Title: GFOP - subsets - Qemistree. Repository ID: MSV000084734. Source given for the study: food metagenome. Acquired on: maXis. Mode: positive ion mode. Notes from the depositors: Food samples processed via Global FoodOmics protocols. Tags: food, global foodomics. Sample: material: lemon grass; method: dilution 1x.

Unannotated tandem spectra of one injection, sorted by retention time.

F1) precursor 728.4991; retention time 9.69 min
#	Product m/z	abundance
1	121.1023	4
2	148.9978	12
3	265.2547	14
4	266.2641	4
5	339.2836	6
6	447.2939	4
7	505.3327	6
8	563.3793	4
9	599.4964	8
10	600.5102	5
11	601.5183	14
12	602.5253	5
13	603.5376	68
14	604.5416	15
15	605.5464	7
16	725.5188	11
17	726.5095	7
18	728.4990	100

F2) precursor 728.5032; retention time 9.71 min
#	Product m/z	abundance
1	117.0915	5
2	135.1133	4
3	148.9981	6
4	183.0455	7
5	184.0766	5
6	265.2542	7
7	339.2896	6
8	505.3299	5
9	600.5093	4
10	601.5242	14
11	602.5228	4
12	603.5344	41
13	604.5408	18
14	605.5468	11
15	621.4149	4
16	679.4681	5
17	725.5128	7
18	728.4995	100

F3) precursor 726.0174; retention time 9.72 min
#	Product m/z	abundance
1	117.0896	14
2	148.9952	38
3	157.1070	17
4	183.0396	13
5	186.1239	14
6	265.2544	18
7	284.8158	13
8	339.2892	15
9	389.2518	16
10	443.2560	11
11	447.2972	20
12	577.5166	17
13	599.5021	24
14	601.5170	46
15	602.5122	24
16	603.5395	100
17	604.5417	34
18	621.4198	13

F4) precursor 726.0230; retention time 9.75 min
#	Product m/z	abundance
1	117.0905	12
2	135.1183	12
3	148.9976	30
4	175.1313	12
5	331.2128	13
6	337.0992	18
7	339.2983	14
8	447.2929	17
9	505.3320	19
10	563.3804	13
11	577.5186	13
12	578.5201	12
13	599.4977	57
14	601.5196	55
15	602.5123	23
16	603.5402	100
17	604.5425	25
18	723.4897	12

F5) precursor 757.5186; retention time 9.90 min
#	Product m/z	abundance
1	175.1317	4
2	184.0746	21
3	186.1251	3
4	389.2557	3
5	447.2892	3
6	506.3432	2
7	563.3798	4
8	617.5485	3
9	621.4229	4
10	629.4418	10
11	630.4384	5
12	631.5656	3
13	737.5082	3
14	754.6204	3
15	755.4491	10
16	757.5189	100

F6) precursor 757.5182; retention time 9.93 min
#	Product m/z	abundance
1	117.0910	4
2	157.1254	2
3	175.1338	3
4	184.0742	11
5	185.0851	2
6	186.1251	3
7	389.2493	2
8	447.2929	4
9	505.3366	4
10	563.3818	3
11	621.4158	2
12	629.4420	4
13	631.5682	2
14	680.4599	2
15	737.4990	2
16	755.4543	5
17	757.5210	100

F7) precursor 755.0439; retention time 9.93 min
#	Product m/z	abundance
1	117.0915	36
2	148.9978	100
3	175.1324	56
4	184.0742	39
5	186.1261	45
6	233.1773	32
7	447.2972	33
8	505.3312	34
9	563.3826	40
10	621.4227	43
11	625.5262	34
12	626.5223	33
13	627.5268	33
14	629.4413	52
15	679.4579	36
16	751.5277	57
17	752.5226	50
18	753.5344	46

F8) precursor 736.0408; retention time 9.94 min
#	Product m/z	abundance
1	87.0455	32
2	108.0825	41
3	115.0737	47
4	137.1065	40
5	203.0539	51
6	277.1822	100
7	342.7660	34
8	589.4474	84
9	590.4583	51

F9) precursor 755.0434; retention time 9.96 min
#	Product m/z	abundance
1	148.9979	100
2	157.1054	19
3	175.1315	15
4	184.0727	49
5	505.3421	23
6	603.5417	17
7	604.5485	14
8	605.5435	24
9	621.4225	16
10	625.5189	45
11	626.5213	47
12	627.5358	13
13	629.4247	21
14	751.5343	39
15	752.5287	64
16	753.5377	48

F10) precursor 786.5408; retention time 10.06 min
#	Product m/z	abundance
1	117.0891	5
2	125.0014	4
3	184.0741	100
4	185.0750	7
5	284.8056	5
6	339.2900	4
7	505.3341	4
8	603.5356	6
9	605.5554	9
10	621.4142	6
11	664.6273	13
12	786.5410	98

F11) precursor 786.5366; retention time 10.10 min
#	Product m/z	abundance
1	117.0927	4
2	157.1007	2
3	175.1312	2
4	184.0753	31
5	185.0793	3
6	186.1276	3
7	190.9000	2
8	284.8144	3
9	389.2388	2
10	447.2954	4
11	505.3389	3
12	603.5351	3
13	605.5456	3
14	622.4344	2
15	664.6276	3
16	679.4669	3
17	737.5032	2
18	786.5400	100

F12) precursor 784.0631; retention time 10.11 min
#	Product m/z	abundance
1	117.0933	9
2	175.1344	12
3	184.0751	100
4	186.1228	9
5	233.1720	9
6	284.8157	9
7	313.1989	6
8	389.2478	12
9	447.2947	22
10	506.3399	8
11	563.3846	7
12	601.5157	8
13	603.5440	7
14	621.4219	8
15	679.4565	7
16	737.5069	14

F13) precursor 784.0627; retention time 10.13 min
#	Product m/z	abundance
1	117.0908	10
2	157.1212	12
3	175.1334	19
4	184.0741	100
5	186.1232	14
6	284.8143	16
7	447.2987	10
8	505.3401	20
9	563.3729	17
10	564.3994	8
11	621.4246	11
12	657.5859	9
13	679.4593	11
14	737.5070	19
15	738.5109	10

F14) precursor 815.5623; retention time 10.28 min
#	Product m/z	abundance
1	117.0926	4
2	157.1064	3
3	175.1328	3
4	184.0742	5
5	284.8162	2
6	389.1780	2
7	389.2553	2
8	447.2948	3
9	505.3354	4
10	621.4167	2
11	631.5621	3
12	634.5826	3
13	686.6071	3
14	687.6309	2
15	737.4994	3
16	796.5400	2
17	812.6204	3
18	815.5610	100

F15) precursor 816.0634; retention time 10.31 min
#	Product m/z	abundance
1	117.0921	3
2	184.0749	6
3	186.1265	3
4	190.9041	2
5	284.8137	2
6	337.1134	2
7	389.2521	2
8	447.2890	4
9	505.3349	5
10	563.3787	4
11	621.4139	4
12	622.4172	2
13	634.5850	2
14	679.4606	3
15	687.6005	2
16	813.5146	5
17	814.5526	13
18	816.0632	100

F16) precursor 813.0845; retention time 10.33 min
#	Product m/z	abundance
1	117.0904	42
2	157.1078	73
3	175.1334	32
4	184.0733	68
5	186.1240	78
6	215.1492	32
7	244.1612	28
8	331.2040	33
9	389.2507	32
10	447.2918	63
11	505.3408	78
12	506.3502	35
13	563.3811	100
14	621.4249	59
15	685.6248	36
16	686.6135	55
17	687.6298	31
18	737.5020	81

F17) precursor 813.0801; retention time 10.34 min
#	Product m/z	abundance
1	117.0959	60
2	157.1060	39
3	175.1285	54
4	184.0753	67
5	233.1716	43
6	313.1981	51
7	371.2488	36
8	389.2569	100
9	447.2940	67
10	505.3317	89
11	563.3796	36
12	621.4256	65
13	679.4618	60
14	685.6151	67
15	686.6085	35

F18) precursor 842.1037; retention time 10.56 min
#	Product m/z	abundance
1	117.0926	64
2	175.1360	37
3	184.0723	100
4	186.1267	59
5	389.2503	42
6	447.2926	44
7	505.3413	91
8	563.3765	72
9	621.4169	69
10	679.4562	77
11	737.4956	53
12	795.5751	35

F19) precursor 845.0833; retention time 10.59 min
#	Product m/z	abundance
1	157.1238	3
2	175.1372	3
3	184.0745	3
4	233.1795	4
5	284.8149	4
6	389.2510	3
7	447.2898	3
8	505.3220	3
9	563.3681	5
10	621.4167	3
11	679.4595	3
12	737.4960	4
13	738.4977	3
14	843.5614	10
15	845.0858	100

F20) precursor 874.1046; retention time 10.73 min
#	Product m/z	abundance
1	117.0899	5
2	175.1368	3
3	186.1244	6
4	190.9052	5
5	244.1665	2
6	447.2968	4
7	448.3070	2
8	505.3328	3
9	563.3683	5
10	621.4149	4
11	679.4628	4
12	737.5000	2
13	795.5530	3
14	810.5957	2
15	871.6109	3
16	872.4017	2
17	872.5959	12
18	874.1045	100

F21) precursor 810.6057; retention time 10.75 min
#	Product m/z	abundance
1	140.0667	3
2	634.5865	3
3	685.6250	3
4	686.6191	4
5	810.6077	100

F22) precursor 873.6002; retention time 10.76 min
#	Product m/z	abundance
1	115.0773	2
2	117.0912	3
3	186.1248	4
4	447.2932	6
5	505.3299	6
6	563.3735	4
7	621.4196	2
8	679.4565	3
9	737.5060	3
10	873.6028	100

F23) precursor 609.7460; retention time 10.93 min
#	Product m/z	abundance
1	190.9035	6
2	203.0529	5
3	563.3738	5
4	609.7462	100

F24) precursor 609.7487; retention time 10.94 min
#	Product m/z	abundance
1	563.3671	5
2	609.7496	100

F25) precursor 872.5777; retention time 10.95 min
#	Product m/z	abundance
1	87.0420	5
2	117.0943	4
3	190.9032	16
4	203.0533	10
5	365.1082	5
6	366.1108	4
7	417.2437	7
8	649.4180	6
9	707.4673	5
10	708.4515	4
11	823.5444	5
12	870.1057	7
13	872.5779	100

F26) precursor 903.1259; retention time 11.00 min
#	Product m/z	abundance
1	99.0816	3
2	157.1024	2
3	186.1219	3
4	233.1745	2
5	447.2973	3
6	505.3350	5
7	563.3768	4
8	621.4223	4
9	679.4671	3
10	737.5051	5
11	853.5777	3
12	901.6013	6
13	903.1265	100

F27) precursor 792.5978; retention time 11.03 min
#	Product m/z	abundance
1	190.9022	2
2	792.5970	100

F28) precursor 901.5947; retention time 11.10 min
#	Product m/z	abundance
1	87.0431	5
2	229.1444	3
3	337.1056	3
4	417.2519	5
5	475.2860	3
6	533.3340	4
7	591.3764	7
8	649.4244	4
9	707.4507	4
10	708.4484	2
11	765.5005	3
12	766.4989	2
13	899.1143	2
14	899.6160	4
15	901.5969	100

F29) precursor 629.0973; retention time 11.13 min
#	Product m/z	abundance
1	190.9053	5
2	380.2494	6
3	389.2493	6
4	447.2991	6
5	629.0953	100

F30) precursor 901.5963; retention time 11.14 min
#	Product m/z	abundance
1	206.1438	4
2	359.2083	5
3	591.3735	7
4	707.4541	6
5	765.5013	5
6	823.5495	5
7	878.5919	4
8	899.6252	4
9	901.5981	100

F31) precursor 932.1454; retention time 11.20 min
#	Product m/z	abundance
1	117.0926	4
2	215.1495	3
3	233.1792	4
4	389.2493	5
5	447.2914	3
6	505.3392	3
7	621.4265	4
8	679.4605	4
9	737.4971	5
10	853.5859	3
11	929.1583	3
12	930.6245	17
13	932.1502	100

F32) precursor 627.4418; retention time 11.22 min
#	Product m/z	abundance
1	157.1029	15
2	331.2039	10
3	371.2396	11
4	380.2444	13
5	389.2516	16
6	409.2646	18
7	438.2868	12
8	447.2916	28
9	467.3165	10
10	505.3389	21
11	542.0081	10
12	563.3757	10
13	621.4105	20
14	624.0402	100
15	625.0378	12

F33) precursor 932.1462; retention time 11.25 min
#	Product m/z	abundance
1	87.0443	4
2	117.0873	4
3	389.2474	3
4	563.3748	6
5	621.4120	3
6	679.4586	3
7	707.4529	3
8	929.6577	4
9	930.6174	68
10	932.1429	100

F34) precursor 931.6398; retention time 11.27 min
#	Product m/z	abundance
1	157.1217	5
2	186.1240	5
3	200.1252	3
4	359.2073	4
5	417.2533	5
6	475.2847	4
7	505.3344	3
8	563.3801	3
9	591.3675	3
10	621.4194	3
11	679.4642	4
12	707.4648	4
13	708.4456	4
14	765.4928	4
15	931.6363	100

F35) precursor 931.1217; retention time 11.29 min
#	Product m/z	abundance
1	87.0449	5
2	99.0785	4
3	157.1276	2
4	200.1219	3
5	417.2492	4
6	475.2836	3
7	533.3374	3
8	591.3749	6
9	649.4147	5
10	650.4276	2
11	707.4623	4
12	765.4897	3
13	766.4991	2
14	823.5456	3
15	882.5821	2
16	928.1368	3
17	928.6290	4
18	931.1192	100

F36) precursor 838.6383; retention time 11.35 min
#	Product m/z	abundance
1	337.1048	1
2	838.6387	100

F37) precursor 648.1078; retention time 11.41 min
#	Product m/z	abundance
1	115.0746	3
2	175.1353	4
3	312.9887	2
4	337.1048	2
5	380.2444	3
6	389.2430	4
7	409.2670	4
8	409.7705	3
9	447.2921	5
10	467.3081	2
11	467.8167	2
12	505.3374	3
13	525.8571	3
14	621.4247	2
15	648.1059	100

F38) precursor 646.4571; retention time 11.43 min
#	Product m/z	abundance
1	337.1147	39
2	351.2220	63
3	371.2480	62
4	389.2521	57
5	409.2715	100
6	438.2856	60
7	438.7906	59
8	447.2922	57
9	467.3097	71
10	467.8105	41
11	505.3353	58
12	563.3794	97
13	591.3736	57
14	621.4334	67
15	632.4190	64

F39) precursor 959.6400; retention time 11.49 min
#	Product m/z	abundance
1	87.0449	6
2	90.9774	4
3	99.0804	4
4	200.1252	4
5	337.1078	4
6	533.3167	6
7	591.3685	4
8	621.4220	4
9	649.4154	6
10	679.4639	5
11	707.4549	5
12	737.4966	3
13	765.4945	5
14	824.5351	4
15	959.6406	100

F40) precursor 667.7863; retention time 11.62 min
#	Product m/z	abundance
1	409.2680	7
2	438.2932	9
3	448.3018	5
4	651.4366	4
5	667.7869	100

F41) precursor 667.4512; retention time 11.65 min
#	Product m/z	abundance
1	87.0440	3
2	322.2080	2
3	371.2392	2
4	380.2531	2
5	409.2701	5
6	447.2959	2
7	452.2963	2
8	505.3367	2
9	533.3218	3
10	621.4191	2
11	667.4514	100

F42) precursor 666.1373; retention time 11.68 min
#	Product m/z	abundance
1	87.0443	43
2	136.0646	81
3	140.0673	42
4	389.2551	42
5	409.2610	43
6	438.2967	54
7	447.2953	73
8	452.2863	50
9	467.3180	62
10	475.2936	45
11	496.8335	72
12	510.3333	52
13	591.3767	55
14	621.4259	48
15	651.7662	100
16	652.1119	53
17	652.7634	45
18	663.4389	57

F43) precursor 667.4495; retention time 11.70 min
#	Product m/z	abundance
1	117.0925	2
2	186.1257	2
3	365.2249	3
4	380.2453	2
5	389.2524	4
6	409.2759	3
7	423.2712	2
8	438.2823	3
9	447.2927	3
10	496.3379	3
11	505.3324	2
12	533.3306	2
13	591.3725	2
14	651.4405	2
15	651.7682	4
16	652.1132	2
17	665.5411	2
18	667.4517	100

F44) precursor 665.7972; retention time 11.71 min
#	Product m/z	abundance
1	87.0439	57
2	389.2479	56
3	409.2711	74
4	409.7679	59
5	417.2518	81
6	438.2830	100
7	438.7805	60
8	447.2939	100
9	467.3075	61
10	475.2890	56
11	481.3095	61
12	496.8355	50
13	506.3375	52
14	525.3425	61
15	621.4158	68
16	651.4303	59
17	662.4822	59
18	663.4672	84

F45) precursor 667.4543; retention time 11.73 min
#	Product m/z	abundance
1	380.2407	2
2	380.7470	2
3	389.2417	1
4	390.2551	2
5	394.2465	2
6	417.2348	2
7	423.2693	1
8	438.2918	2
9	447.2929	4
10	467.3145	1
11	496.3312	2
12	539.3546	2
13	563.3829	2
14	621.4187	2
15	649.4208	2
16	651.4297	2
17	651.7719	1
18	667.4510	100

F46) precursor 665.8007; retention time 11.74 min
#	Product m/z	abundance
1	117.0900	51
2	136.0634	47
3	158.9628	73
4	371.2413	61
5	380.2478	45
6	389.2570	52
7	423.2635	43
8	438.2817	66
9	438.7845	53
10	447.2883	100
11	467.3062	66
12	475.2908	89
13	525.3494	48
14	525.8638	44
15	533.3285	44
16	563.3725	67
17	621.4196	49
18	651.4272	50

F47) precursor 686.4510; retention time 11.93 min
#	Product m/z	abundance
1	417.2440	2
2	423.2667	4
3	447.2967	3
4	475.2937	5
5	476.2916	2
6	510.3236	4
7	510.8303	2
8	533.3303	3
9	650.4308	3
10	670.7808	7
11	671.1192	4
12	671.4361	2
13	671.7838	3
14	683.4318	4
15	683.9534	2
16	686.4497	100

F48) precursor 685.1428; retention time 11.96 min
#	Product m/z	abundance
1	87.0473	68
2	175.1348	59
3	359.2047	43
4	380.7443	42
5	475.2932	42
6	481.3228	46
7	496.8408	48
8	525.3446	42
9	533.3278	67
10	539.3441	46
11	559.5143	100
12	591.3734	94
13	670.7914	50
14	671.1339	86
15	683.4321	46

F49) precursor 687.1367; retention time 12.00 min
#	Product m/z	abundance
1	117.0916	2
2	157.1098	3
3	380.2493	2
4	389.2527	3
5	447.2909	3
6	467.3167	5
7	467.8147	2
8	496.3246	3
9	496.8288	2
10	505.3345	2
11	525.8504	2
12	559.5272	3
13	563.3776	2
14	621.4156	3
15	671.1415	2
16	679.4626	3
17	685.4365	22
18	687.1367	100

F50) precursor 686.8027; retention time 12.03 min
#	Product m/z	abundance
1	117.0908	3
2	186.1244	2
3	322.2103	2
4	380.2432	3
5	400.2664	2
6	409.2683	2
7	409.7662	2
8	438.2934	5
9	438.7891	2
10	447.2944	5
11	467.3107	4
12	496.3382	2
13	505.3366	2
14	621.4184	2
15	671.4630	3
16	679.4728	2
17	686.8018	100

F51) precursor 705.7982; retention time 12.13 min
#	Product m/z	abundance
1	511.3489	4
2	533.3398	6
3	591.3748	6
4	597.8773	4
5	641.5162	9
6	686.7910	4
7	687.1249	4
8	690.4542	6
9	691.1235	5
10	705.7996	100

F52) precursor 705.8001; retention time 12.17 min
#	Product m/z	abundance
1	87.0439	5
2	394.2433	4
3	452.2897	3
4	452.7849	3
5	475.2883	5
6	510.3266	4
7	533.3331	4
8	539.3532	4
9	591.3793	3
10	641.5078	6
11	690.4736	5
12	690.7954	3
13	705.7996	100

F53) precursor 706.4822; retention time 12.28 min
#	Product m/z	abundance
1	380.2446	5
2	389.2336	5
3	447.2993	5
4	467.3150	5
5	563.3790	7
6	690.1330	6
7	706.4857	100

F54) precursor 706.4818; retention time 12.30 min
#	Product m/z	abundance
1	90.9777	4
2	117.0916	3
3	380.2510	4
4	389.2522	3
5	438.2935	4
6	447.2964	3
7	467.8095	4
8	496.3278	4
9	525.3495	4
10	690.1384	3
11	690.4559	3
12	706.4828	100

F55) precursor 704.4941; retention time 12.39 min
#	Product m/z	abundance
1	226.9541	69
2	351.7284	57
3	389.2533	50
4	447.2914	62
5	496.3401	52
6	612.4084	50
7	621.4234	100

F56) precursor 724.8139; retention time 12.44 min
#	Product m/z	abundance
1	148.9971	42
2	394.2390	9
3	452.2850	8
4	452.7887	6
5	481.3049	7
6	577.5253	9
7	591.3785	9
8	597.4828	8
9	599.4996	20
10	600.4984	8
11	649.4138	6
12	685.4313	12
13	707.4595	10
14	709.7900	8
15	710.1525	6
16	722.5081	6
17	724.8142	100

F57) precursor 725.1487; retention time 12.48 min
#	Product m/z	abundance
1	148.9981	23
2	423.7651	4
3	452.2842	6
4	577.5172	5
5	578.5260	4
6	599.5120	10
7	600.5023	7
8	685.4261	12
9	706.1544	6
10	709.4768	5
11	709.8118	6
12	723.4882	7
13	725.1495	100

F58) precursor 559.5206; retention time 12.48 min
#	Product m/z	abundance
1	557.4442	5
2	559.5197	100

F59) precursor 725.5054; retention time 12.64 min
#	Product m/z	abundance
1	90.9750	6
2	148.9979	57
3	438.2835	5
4	447.3010	6
5	469.2746	7
6	577.5240	14
7	578.5139	6
8	599.4977	15
9	600.5168	6
10	685.4413	10
11	723.4926	13
12	725.5025	100

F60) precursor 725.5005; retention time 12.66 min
#	Product m/z	abundance
1	148.9978	34
2	239.2440	4
3	409.2614	5
4	577.5189	17
5	578.5176	5
6	597.4838	5
7	599.4991	9
8	600.5064	6
9	685.4423	8
10	686.4453	6
11	723.5007	5
12	725.4969	100

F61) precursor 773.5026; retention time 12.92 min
#	Product m/z	abundance
1	170.9792	4
2	226.9545	4
3	327.2283	8
4	469.2629	8
5	491.2520	5
6	771.4968	14
7	773.5063	100

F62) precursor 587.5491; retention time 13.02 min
#	Product m/z	abundance
1	200.9529	3
2	587.5488	100
